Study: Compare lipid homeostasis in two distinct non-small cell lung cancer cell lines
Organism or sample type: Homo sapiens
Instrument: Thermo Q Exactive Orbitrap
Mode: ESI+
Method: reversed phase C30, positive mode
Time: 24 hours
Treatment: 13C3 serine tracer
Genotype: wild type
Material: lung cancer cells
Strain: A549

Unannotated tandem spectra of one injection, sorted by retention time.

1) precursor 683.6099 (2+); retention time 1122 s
mz = np.array([55.0544, 81.0697, 83.0854, 91.0542, 91.9976, 100.1119, 101.1091, 101.1153, 105.0698, 109.1011, 117.0697, 117.1387, 118.1422, 122.0962, 131.0855, 143.0852, 145.1010, 159.1166, 171.1168, 195.1163, 201.1633, 355.2989, 364.3569, 365.3601, 366.3642, 367.2972, 381.3830, 382.3865, 383.3409, 383.3896, 384.3254, 386.3417, 401.3521, 645.6310, 647.6351, 665.5966])
intensity = np.array([27, 39, 76, 26, 44, 675, 36, 240, 326, 26, 148, 118, 50, 57, 231, 30, 70, 45, 26, 34, 40, 147, 99, 220, 156, 59, 461, 939, 44, 683, 938, 50, 263, 32, 999, 31])

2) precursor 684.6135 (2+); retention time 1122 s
mz = np.array([60.0809, 73.9333, 90.8138, 95.0858, 100.1123, 101.1154, 101.7089, 105.0699, 117.0699, 122.0961, 131.0856, 132.0880, 143.0854, 145.1012, 152.3887, 176.1020, 273.8453, 284.0393, 337.7376, 355.3003, 356.0741, 356.3010, 358.3097, 365.3567, 366.3630, 381.3821, 382.3859, 383.3908, 384.3253, 384.3897, 385.3282, 386.3413, 401.3523, 402.3541, 648.6359, 666.5986])
intensity = np.array([219, 61, 61, 67, 351, 207, 68, 695, 179, 71, 219, 92, 72, 133, 69, 62, 65, 65, 69, 142, 69, 121, 254, 65, 161, 169, 245, 357, 999, 168, 846, 134, 301, 325, 533, 89])

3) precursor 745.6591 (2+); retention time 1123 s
mz = np.array([57.0702, 59.0491, 59.0607, 60.0808, 61.0652, 67.4817, 67.9202, 71.7754, 81.0694, 83.0855, 97.1004, 105.0697, 106.0729, 117.0697, 120.0810, 122.0966, 131.0853, 141.4145, 145.1006, 214.2526, 237.0156, 355.2965, 384.3249, 385.3288, 386.3415, 387.3450, 401.3535, 402.3541, 403.3657, 404.3724, 405.8305, 414.3749, 435.3947, 604.5375, 668.6162, 765.4569])
intensity = np.array([53, 44, 53, 126, 41, 50, 41, 39, 48, 51, 55, 545, 49, 165, 54, 72, 207, 52, 66, 49, 59, 64, 999, 375, 542, 575, 594, 191, 96, 143, 54, 57, 61, 136, 129, 59])

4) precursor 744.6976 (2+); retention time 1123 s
mz = np.array([57.0700, 59.0604, 60.0558, 60.0809, 67.0543, 69.0699, 71.0855, 81.0698, 83.0856, 95.0855, 97.1012, 105.0698, 107.0852, 109.1010, 117.0697, 122.0963, 123.1165, 131.0858, 145.1012, 173.8456, 187.1487, 355.2996, 367.2980, 382.3092, 384.3256, 386.3411, 399.3365, 400.3608, 401.3524, 403.3678, 414.3717, 417.3426, 603.5336, 663.5814, 667.6099, 681.5876])
intensity = np.array([24, 62, 44, 127, 24, 27, 45, 27, 30, 36, 56, 482, 22, 46, 82, 78, 37, 102, 65, 22, 29, 137, 65, 48, 675, 999, 47, 102, 381, 180, 81, 42, 128, 44, 80, 36])

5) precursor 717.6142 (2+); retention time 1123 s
mz = np.array([76.0460, 95.0851, 105.0698, 106.0732, 117.0697, 120.0811, 122.0965, 131.0853, 145.1016, 173.1317, 182.6554, 187.1498, 194.5098, 246.6000, 310.2675, 355.2998, 356.0282, 356.2977, 359.3144, 367.2980, 372.3254, 382.3083, 384.3251, 385.3274, 386.3408, 387.3442, 399.3377, 400.3170, 401.3504, 402.3544, 403.3694, 404.3693, 417.3477, 612.8338, 668.6151, 698.9434])
intensity = np.array([54, 53, 999, 108, 176, 78, 207, 187, 107, 64, 51, 50, 52, 51, 53, 119, 54, 56, 80, 75, 178, 70, 829, 469, 541, 677, 176, 101, 350, 159, 151, 153, 197, 56, 94, 57])

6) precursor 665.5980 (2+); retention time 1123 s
mz = np.array([55.0544, 83.0854, 100.1120, 117.1385, 364.3571, 366.3728, 381.3835, 383.3992, 384.3244, 647.6442])
intensity = np.array([20, 56, 999, 209, 231, 226, 971, 961, 28, 613])

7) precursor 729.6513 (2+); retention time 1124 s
mz = np.array([58.7587, 59.8805, 86.4591, 95.0857, 105.0699, 106.0733, 117.0699, 122.0963, 131.0852, 139.9162, 143.0856, 145.1009, 155.7048, 157.1013, 159.1157, 187.1473, 210.8181, 214.5902, 221.3028, 229.1935, 332.7084, 355.2970, 383.3295, 384.3249, 385.3281, 386.3410, 387.3445, 401.3532, 402.3550, 403.3693, 412.3563, 429.3828, 454.2616, 460.7731, 696.5464])
intensity = np.array([33, 37, 37, 38, 480, 48, 196, 72, 273, 42, 47, 65, 44, 50, 61, 64, 42, 55, 47, 54, 46, 159, 67, 999, 337, 203, 46, 356, 167, 56, 452, 214, 41, 49, 47])

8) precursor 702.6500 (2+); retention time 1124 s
mz = np.array([95.0854, 105.0698, 106.0731, 117.0697, 118.0731, 122.0962, 131.0853, 132.0889, 143.0856, 145.1009, 159.1168, 173.1323, 187.1479, 201.1642, 355.2984, 356.3019, 358.3099, 367.2978, 368.3022, 375.3372, 384.3255, 385.3288, 401.3520, 402.3554, 666.6002])
intensity = np.array([23, 241, 35, 114, 24, 43, 150, 43, 25, 60, 22, 34, 36, 20, 100, 115, 194, 39, 32, 58, 798, 999, 413, 508, 168])

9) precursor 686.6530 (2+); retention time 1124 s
mz = np.array([81.0699, 95.0854, 97.1012, 105.0698, 106.0730, 109.1012, 117.0697, 118.0730, 120.0806, 122.0962, 131.0854, 132.0888, 145.1009, 146.1042, 173.1315, 187.1478, 355.2999, 356.3029, 358.3105, 368.3029, 384.3256, 385.3291, 386.3411, 387.3446, 401.3513, 402.3553, 403.3677, 404.3704, 668.6141])
intensity = np.array([35, 27, 22, 943, 172, 29, 117, 29, 24, 94, 174, 41, 73, 29, 20, 20, 55, 62, 46, 29, 345, 510, 839, 999, 122, 160, 115, 154, 36])

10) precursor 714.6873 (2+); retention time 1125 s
mz = np.array([55.4044, 84.7941, 89.1429, 105.0698, 106.0731, 107.0400, 112.7911, 117.0698, 120.1869, 121.0291, 122.0964, 131.0853, 139.2064, 157.7633, 179.1784, 223.1826, 324.9936, 325.4833, 353.6493, 355.2987, 356.3023, 367.3019, 384.3261, 385.3281, 386.3408, 387.3436, 391.7992, 401.3502, 402.3540, 403.3671, 414.3713, 415.3758, 431.3993, 432.4051, 445.9769, 617.3635])
intensity = np.array([24, 24, 25, 679, 91, 24, 28, 70, 29, 25, 79, 76, 29, 30, 31, 31, 26, 28, 40, 31, 28, 31, 210, 200, 999, 34, 33, 78, 67, 162, 258, 324, 37, 54, 32, 32])

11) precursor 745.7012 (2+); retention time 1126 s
mz = np.array([58.8412, 60.0808, 63.3701, 63.9110, 67.0543, 68.4485, 71.8106, 95.0857, 105.0698, 106.0732, 114.6837, 117.0697, 122.0966, 131.0854, 166.4511, 180.5184, 187.1478, 201.1621, 250.0303, 308.8890, 355.2979, 356.2964, 367.2994, 384.3260, 385.3288, 386.3408, 387.3444, 401.3534, 402.3568, 403.3648, 404.3689, 465.5226, 497.3674, 665.5914, 698.5530, 739.2841])
intensity = np.array([55, 180, 54, 47, 50, 66, 71, 72, 737, 145, 60, 204, 137, 231, 63, 59, 73, 59, 74, 54, 146, 66, 75, 999, 658, 647, 806, 679, 330, 151, 172, 76, 69, 128, 66, 78])

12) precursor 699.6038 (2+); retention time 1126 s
mz = np.array([57.2719, 58.4025, 60.5794, 61.5364, 62.7365, 66.5914, 68.4177, 70.8745, 79.0696, 91.9915, 94.4278, 105.0699, 115.0338, 122.0964, 125.8305, 131.0472, 131.0855, 145.1004, 163.7974, 265.2783, 353.2816, 355.2985, 382.3091, 384.3260, 399.3355, 400.3574, 401.3522, 430.1006, 563.6222, 698.0580])
intensity = np.array([64, 74, 62, 67, 64, 74, 58, 63, 71, 169, 73, 793, 69, 131, 77, 69, 102, 88, 74, 82, 107, 135, 290, 999, 233, 246, 341, 102, 90, 97])

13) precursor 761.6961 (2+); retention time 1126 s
mz = np.array([56.3995, 58.8949, 59.0602, 60.0557, 60.0810, 73.0469, 86.0959, 88.8002, 91.0574, 105.0700, 117.0697, 124.9997, 131.0853, 146.7900, 167.0550, 184.0733, 185.0758, 203.5034, 204.3988, 224.1535, 299.0604, 300.0592, 301.0598, 355.3020, 356.3018, 384.3253, 385.3289, 401.3525, 402.3559, 570.9141, 666.5994, 769.5586])
intensity = np.array([21, 22, 26, 61, 28, 31, 56, 27, 39, 113, 57, 28, 60, 33, 42, 999, 74, 24, 24, 24, 53, 34, 37, 48, 41, 251, 361, 172, 173, 28, 74, 30])

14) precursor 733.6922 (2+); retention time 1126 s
mz = np.array([53.0580, 71.5170, 95.0850, 100.7570, 101.1314, 105.0699, 105.9288, 106.0730, 110.0125, 117.0696, 124.0744, 129.5748, 131.0849, 132.0884, 140.2849, 145.1007, 179.1509, 184.0729, 259.4487, 272.0462, 356.3014, 380.7849, 384.3255, 385.3291, 386.3358, 387.3436, 388.3473, 389.3519, 401.3540, 402.3559, 403.3596, 404.3687, 405.3750, 666.5974])
intensity = np.array([50, 47, 52, 50, 47, 520, 52, 135, 54, 101, 52, 49, 197, 87, 55, 89, 51, 355, 68, 63, 137, 66, 560, 999, 277, 514, 442, 106, 311, 415, 173, 149, 112, 153])

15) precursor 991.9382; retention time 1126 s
mz = np.array([100.1120, 134.8187, 271.8823, 364.3578, 381.3837, 409.4142, 482.5462, 555.7870, 645.6310, 673.6602, 686.1850, 956.0891])
intensity = np.array([440, 102, 105, 281, 999, 429, 112, 111, 714, 484, 108, 142])

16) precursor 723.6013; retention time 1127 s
mz = np.array([50.9568, 59.0492, 59.0603, 91.9915, 115.9724, 158.1934, 405.1959, 484.4526, 723.5998])
intensity = np.array([22, 29, 32, 44, 25, 26, 29, 32, 999])

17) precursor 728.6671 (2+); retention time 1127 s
mz = np.array([60.3405, 79.3821, 89.3595, 91.9915, 105.0698, 108.7866, 117.0697, 122.0969, 131.0852, 145.1012, 173.1321, 195.2661, 198.2850, 268.3787, 355.2988, 382.3848, 383.3827, 384.3259, 386.3413, 401.3521, 647.6423, 648.7947, 665.5999])
intensity = np.array([30, 28, 31, 77, 327, 31, 84, 84, 150, 72, 37, 35, 37, 40, 115, 50, 36, 999, 160, 549, 39, 46, 116])

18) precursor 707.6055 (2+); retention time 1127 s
mz = np.array([50.0155, 53.1344, 62.5008, 65.7635, 66.2349, 118.3265, 337.4884, 589.3574, 662.1630, 707.6064])
intensity = np.array([37, 39, 50, 37, 50, 45, 50, 51, 55, 999])

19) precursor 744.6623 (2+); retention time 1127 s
mz = np.array([58.0654, 59.0606, 60.0559, 60.0809, 81.0699, 95.0856, 105.0698, 109.1009, 117.0698, 120.0805, 122.0963, 131.0855, 133.1011, 143.0855, 145.1013, 158.0674, 159.1164, 173.1322, 187.1487, 218.7687, 355.2983, 367.2966, 382.3085, 384.3254, 386.3409, 399.3368, 400.3574, 401.3518, 403.3682, 414.3707, 434.8090, 550.5216, 603.5321, 606.8787, 667.6099, 681.6003])
intensity = np.array([33, 51, 49, 165, 39, 38, 563, 29, 90, 27, 84, 120, 25, 45, 41, 24, 41, 29, 32, 29, 133, 36, 65, 841, 999, 94, 98, 425, 269, 40, 27, 31, 77, 37, 88, 32])

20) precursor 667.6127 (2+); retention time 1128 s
mz = np.array([68.2051, 83.0855, 91.9910, 95.0856, 100.1120, 101.1094, 101.1154, 102.9054, 105.0698, 117.0697, 117.1385, 122.0961, 131.0855, 145.1018, 182.5097, 214.2288, 293.3022, 316.2182, 355.3000, 364.3585, 365.3599, 366.3683, 367.3746, 368.3789, 381.3819, 382.3870, 383.3915, 384.3257, 384.4013, 385.4053, 386.3413, 400.1732, 401.3522, 403.3676, 484.2398, 649.6510])
intensity = np.array([51, 52, 59, 47, 816, 65, 280, 51, 866, 125, 174, 98, 227, 48, 57, 51, 52, 52, 70, 52, 130, 103, 151, 90, 374, 565, 456, 415, 565, 346, 999, 56, 68, 73, 60, 820])

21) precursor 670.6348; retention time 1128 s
mz = np.array([91.9977, 103.1304, 105.0697, 265.2514, 283.2625, 386.3391, 387.3444, 393.4292])
intensity = np.array([539, 272, 999, 425, 275, 559, 851, 262])

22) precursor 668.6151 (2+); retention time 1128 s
mz = np.array([56.0861, 57.2914, 57.6981, 65.4910, 74.3171, 79.8281, 91.9916, 93.2793, 98.2665, 100.1118, 101.1153, 105.0697, 106.0733, 113.9335, 117.0694, 126.3382, 131.0852, 143.0858, 382.3853, 384.3246, 384.3973, 385.3282, 385.4086, 386.3409, 387.3442, 432.6569, 590.1636, 650.6503])
intensity = np.array([99, 100, 108, 115, 115, 113, 226, 111, 126, 383, 155, 983, 180, 117, 156, 123, 186, 120, 208, 320, 234, 304, 218, 561, 999, 133, 151, 474])

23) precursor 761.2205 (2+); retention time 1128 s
mz = np.array([59.0605, 60.0557, 60.0809, 73.0467, 74.0963, 86.0963, 91.0574, 105.0699, 117.0698, 122.0962, 131.0856, 149.0447, 167.0554, 184.0732, 185.0771, 225.0430, 239.0947, 282.0483, 299.0601, 300.0624, 301.0598, 302.0602, 355.3007, 359.0267, 360.0283, 361.0257, 367.2996, 384.3256, 385.3301, 401.3525, 402.3570, 415.3735, 416.3801, 462.2107, 665.5937, 666.5978])
intensity = np.array([54, 62, 69, 50, 43, 66, 83, 104, 77, 27, 78, 26, 54, 999, 34, 32, 33, 27, 83, 83, 58, 35, 84, 37, 57, 57, 31, 514, 164, 304, 87, 33, 25, 25, 65, 63])

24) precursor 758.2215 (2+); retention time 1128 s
mz = np.array([105.0697, 117.0695, 131.0850, 149.0448, 167.0551, 221.0838, 225.0425, 227.0219, 239.0944, 281.0493, 285.0092, 299.0612, 341.0176, 342.9979, 344.9753, 355.0687, 355.2973, 359.0275, 384.3253, 386.3398, 401.3521, 403.3657, 412.3563, 414.3723, 414.4276, 415.0362, 418.9930, 429.0877, 429.3828, 431.3990, 475.0043, 503.1094, 695.6445])
intensity = np.array([99, 25, 26, 136, 329, 63, 160, 35, 308, 69, 107, 999, 38, 32, 196, 210, 36, 629, 321, 71, 175, 23, 35, 444, 24, 235, 24, 160, 22, 123, 21, 60, 201])

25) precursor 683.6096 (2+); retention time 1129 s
mz = np.array([69.0699, 81.0699, 83.0856, 100.1119, 101.1152, 105.0697, 117.0696, 117.1382, 118.1420, 119.0397, 119.0853, 122.0963, 131.0854, 131.5293, 143.0860, 145.1009, 159.1169, 187.1480, 190.7102, 201.1637, 203.3171, 271.2074, 355.2966, 364.3571, 365.3600, 366.3632, 367.2977, 381.3837, 382.3865, 383.3897, 384.3254, 386.3408, 401.3517, 545.4965, 636.1399, 647.6351])
intensity = np.array([21, 23, 36, 629, 178, 286, 134, 135, 45, 21, 20, 24, 212, 21, 24, 107, 24, 41, 24, 28, 21, 25, 119, 108, 180, 178, 54, 477, 919, 650, 911, 69, 347, 27, 25, 999])

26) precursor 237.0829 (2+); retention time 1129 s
mz = np.array([116.9678, 134.9783, 152.9889, 195.0359, 237.0831])
intensity = np.array([999, 109, 53, 448, 25])

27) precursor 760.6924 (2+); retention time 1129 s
mz = np.array([59.0605, 60.0557, 60.0808, 73.0468, 74.0963, 86.0964, 91.0574, 105.0699, 117.0699, 124.9997, 131.0855, 145.1007, 149.0450, 167.0555, 173.1319, 184.0733, 225.0426, 239.0941, 241.0914, 299.0618, 300.0618, 301.0598, 344.9761, 346.9738, 355.0672, 355.2997, 359.0266, 360.0272, 361.0264, 367.3005, 384.3253, 385.3284, 401.3523, 415.0373, 415.3741, 665.5967])
intensity = np.array([72, 56, 54, 63, 43, 87, 125, 152, 57, 57, 76, 33, 40, 102, 26, 999, 57, 73, 32, 166, 98, 121, 36, 27, 27, 92, 72, 49, 98, 37, 558, 29, 339, 40, 44, 138])

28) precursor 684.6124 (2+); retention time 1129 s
mz = np.array([57.4859, 60.0809, 71.7705, 74.0444, 80.4076, 83.0854, 87.8306, 100.1120, 101.1153, 105.0697, 106.0732, 117.0694, 117.1384, 122.0963, 131.0854, 132.0890, 145.1010, 224.1016, 351.1689, 355.2981, 356.3014, 358.3103, 365.3610, 366.3624, 368.3049, 381.3843, 382.3865, 383.3875, 384.3255, 384.3919, 385.3284, 386.3405, 401.3513, 402.3546, 648.6361, 695.5034])
intensity = np.array([55, 73, 66, 63, 57, 84, 58, 339, 180, 642, 87, 206, 79, 90, 222, 80, 95, 73, 66, 185, 150, 132, 83, 161, 82, 103, 339, 414, 916, 272, 999, 159, 205, 185, 418, 75])

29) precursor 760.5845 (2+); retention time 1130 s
mz = np.array([59.0605, 60.0557, 60.0809, 73.0466, 74.0963, 86.0962, 91.0574, 105.0699, 117.0697, 122.0961, 124.9997, 131.0854, 145.1009, 149.0450, 167.0550, 169.0519, 184.0732, 221.0835, 225.0430, 239.0949, 240.0947, 285.0073, 299.0616, 300.0613, 301.0597, 355.3019, 359.0283, 360.0292, 361.0255, 367.2993, 384.3256, 401.3520, 415.0345, 415.3737, 416.3783, 665.5995])
intensity = np.array([69, 93, 70, 47, 44, 79, 102, 125, 73, 31, 38, 94, 36, 39, 103, 24, 999, 25, 68, 59, 29, 25, 186, 73, 83, 76, 70, 31, 61, 24, 641, 340, 26, 67, 24, 89])

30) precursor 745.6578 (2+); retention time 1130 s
mz = np.array([53.7920, 54.9482, 59.0604, 59.7974, 60.0556, 60.0809, 65.6862, 73.0052, 74.8362, 77.4494, 77.4683, 100.4557, 105.0697, 106.0731, 109.1015, 117.0699, 122.0963, 131.0855, 137.2777, 145.1009, 250.4546, 318.2655, 324.7506, 355.2980, 367.1529, 367.2969, 384.3257, 385.3280, 386.3414, 387.3441, 401.3513, 402.3559, 403.3705, 404.3686, 665.5941, 668.6108])
intensity = np.array([48, 44, 45, 39, 47, 153, 40, 46, 47, 47, 39, 49, 576, 119, 57, 146, 139, 275, 46, 119, 55, 52, 60, 144, 53, 56, 999, 357, 491, 667, 497, 249, 91, 118, 166, 106])

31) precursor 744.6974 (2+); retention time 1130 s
mz = np.array([59.0605, 60.0557, 60.0810, 69.0696, 81.0698, 95.0854, 105.0698, 109.1005, 117.0697, 122.0961, 131.0852, 145.1005, 178.6326, 187.1477, 201.1638, 215.3054, 261.9480, 272.2012, 353.2842, 355.2994, 367.2975, 382.3094, 384.3257, 385.3340, 386.2907, 386.3409, 399.3348, 400.3593, 401.3517, 403.3678, 414.3723, 417.3417, 519.5989, 603.5334, 663.5818, 667.6125])
intensity = np.array([124, 70, 146, 34, 30, 48, 552, 32, 99, 108, 119, 48, 28, 42, 28, 29, 26, 28, 25, 118, 26, 61, 869, 26, 50, 999, 82, 114, 368, 245, 47, 30, 25, 39, 45, 109])

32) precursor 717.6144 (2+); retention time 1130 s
mz = np.array([59.0494, 71.0855, 81.0696, 91.9988, 105.0698, 106.0730, 107.0371, 117.0700, 122.0964, 123.1169, 125.6796, 126.0747, 131.0854, 145.1018, 263.1512, 323.8563, 355.2969, 356.3015, 359.3142, 367.2984, 372.3273, 382.3103, 384.3253, 385.3287, 386.3416, 387.3442, 399.3365, 400.3214, 401.3531, 402.3576, 403.3682, 404.3719, 417.3463, 417.9020, 663.5799, 668.6153])
intensity = np.array([42, 44, 48, 58, 976, 87, 56, 217, 160, 61, 51, 42, 234, 61, 54, 61, 115, 78, 92, 52, 238, 184, 999, 500, 521, 676, 152, 142, 405, 235, 100, 193, 260, 49, 93, 98])

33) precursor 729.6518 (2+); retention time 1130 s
mz = np.array([68.5701, 91.9921, 95.0857, 96.1417, 98.9464, 105.0698, 105.3953, 117.0697, 120.0811, 122.0965, 131.0857, 143.0859, 145.1010, 157.1013, 173.1323, 183.1180, 215.1783, 259.9323, 272.2462, 277.7583, 355.2986, 356.3054, 378.9375, 383.3306, 384.3259, 385.3284, 386.3414, 387.3437, 401.3524, 402.3532, 403.3683, 412.3565, 415.1632, 429.3802, 644.1957, 693.6245])
intensity = np.array([48, 83, 46, 63, 51, 701, 52, 334, 47, 105, 384, 66, 180, 60, 66, 57, 65, 60, 66, 58, 171, 64, 57, 77, 999, 506, 454, 58, 557, 189, 123, 589, 69, 278, 62, 65])

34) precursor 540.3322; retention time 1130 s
mz = np.array([50.9741, 57.0813, 108.0694, 164.1416, 438.7656])
intensity = np.array([705, 766, 818, 980, 999])

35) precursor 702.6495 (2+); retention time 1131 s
mz = np.array([69.0698, 81.0697, 91.0542, 95.0855, 97.1008, 105.0698, 106.0731, 109.1010, 117.0697, 118.0731, 120.0807, 122.0958, 131.0854, 132.0885, 143.0850, 145.1008, 146.1045, 159.1169, 173.1320, 174.1363, 187.1477, 188.1520, 201.1638, 215.1790, 355.2974, 356.3029, 358.3100, 367.2995, 368.3027, 375.3377, 384.3256, 385.3287, 401.3521, 402.3552, 639.5817, 666.6019])
intensity = np.array([31, 25, 25, 39, 25, 487, 61, 27, 229, 49, 24, 69, 264, 85, 31, 118, 29, 25, 58, 23, 45, 25, 51, 33, 127, 115, 283, 36, 49, 87, 975, 999, 445, 460, 36, 124])

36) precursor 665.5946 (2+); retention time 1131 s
mz = np.array([55.0545, 83.0855, 95.0855, 100.1119, 117.1385, 364.3567, 366.3722, 381.3832, 383.3989, 384.3251, 647.6441])
intensity = np.array([24, 62, 22, 950, 206, 239, 261, 992, 999, 38, 670])

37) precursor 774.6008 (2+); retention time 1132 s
mz = np.array([60.0808, 72.0806, 74.0964, 86.0964, 105.0699, 111.0915, 117.0696, 124.9996, 131.0854, 184.0732, 355.2989, 384.3268, 401.3533, 412.3557, 429.3839, 639.5616, 693.6232])
intensity = np.array([22, 25, 243, 76, 50, 51, 30, 32, 54, 999, 20, 149, 72, 119, 64, 20, 35])

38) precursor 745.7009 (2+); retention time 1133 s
mz = np.array([59.0495, 59.0604, 60.0557, 60.0808, 91.9913, 95.0853, 105.0698, 106.0732, 108.9009, 117.0695, 122.0964, 131.0853, 143.0852, 144.9147, 145.1016, 173.1325, 187.1473, 215.1783, 270.2384, 300.2306, 355.2991, 356.2195, 367.2978, 384.3253, 385.3282, 386.3409, 387.3449, 399.3354, 401.3526, 402.3537, 403.3660, 404.3693, 415.3727, 503.7740, 665.5974, 668.6200])
intensity = np.array([27, 58, 63, 72, 54, 34, 417, 41, 28, 125, 42, 155, 30, 26, 67, 40, 39, 35, 29, 28, 106, 32, 75, 999, 243, 301, 373, 33, 576, 117, 118, 71, 40, 32, 164, 46])

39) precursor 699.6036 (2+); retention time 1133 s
mz = np.array([51.2682, 59.0605, 61.4123, 62.1595, 63.3511, 68.1601, 70.9198, 89.7418, 90.7174, 105.0697, 113.4530, 117.0701, 122.0963, 129.0696, 131.0853, 157.1008, 192.8741, 355.3014, 382.3110, 384.3261, 386.3421, 399.3351, 400.3595, 401.3522, 416.6328, 417.3460, 427.5331, 505.3272, 663.5789])
intensity = np.array([48, 58, 58, 60, 67, 66, 60, 64, 64, 858, 68, 147, 153, 72, 181, 84, 71, 187, 336, 999, 86, 351, 370, 463, 83, 92, 88, 78, 120])

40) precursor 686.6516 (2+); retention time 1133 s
mz = np.array([81.0698, 95.0858, 97.1010, 105.0697, 106.0730, 109.1011, 117.0697, 118.0730, 120.0804, 122.0961, 123.0999, 131.0853, 132.0888, 145.1006, 173.1321, 187.1481, 188.1519, 355.2979, 356.3012, 358.3097, 368.3034, 384.3250, 385.3286, 386.3408, 387.3444, 401.3520, 402.3552, 403.3674, 404.3714, 668.6157])
intensity = np.array([37, 27, 30, 862, 204, 24, 135, 23, 29, 105, 26, 164, 43, 67, 32, 30, 21, 58, 79, 36, 30, 377, 540, 803, 999, 107, 179, 124, 158, 35])
